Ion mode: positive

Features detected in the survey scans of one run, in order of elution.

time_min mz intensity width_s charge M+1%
17.96 725.529 1.3e1 4 - -
17.97 152.973 1.1e1 8 - -
17.99 710.554 1.4e1 11 - -
17.99 713.533 1.3e1 18 - -
18.01 486.704 2.0e1 6 - -
18.01 131.977 2.0e1 15 - -
18.01 667.573 1.9e1 7 - -
18.01 421.793 1.8e1 9 - -
18.01 626.608 1.7e1 12 - -
18.01 423.775 1.5e1 12 - -
18.01 815.459 1.1e1 9 - -
18.02 634.604 1.8e1 8 - -
18.02 399.751 1.5e1 11 - -
18.04 594.640 1.7e1 9 - -
18.06 272.869 2.2e1 12 - -
18.06 786.501 1.9e1 7 - -
18.06 513.684 1.8e1 10 - -
18.06 544.650 1.7e1 7 - -
18.06 171.970 1.1e1 9 - -
18.08 291.819 2.1e1 7 - -
18.08 588.679 1.3e1 9 - -
18.08 484.745 1.1e1 6 - -
18.08 590.646 1.0e1 10 - -
18.09 328.837 1.7e1 10 - -
18.09 492.697 1.3e1 6 - -
18.09 527.682 1.3e1 7 - -
18.09 783.483 1.1e1 8 - -
18.11 402.748 2.1e1 14 - -
18.13 437.760 2.1e1 7 - -
18.13 100.962 1.1e1 6 - -
18.14 236.940 1.4e1 11 - -
18.14 161.971 1.2e1 6 - -
18.16 379.843 1.3e1 10 - -
18.18 236.943 1.2e1 10 - -
18.18 826.456 6.1e0 8 - -
18.19 449.764 1.8e1 10 - -
18.19 327.816 9.1e0 9 - -
18.21 201.010 1.1e1 11 - -
18.21 518.674 9.1e0 5 - -
18.21 345.897 8.1e0 9 - -
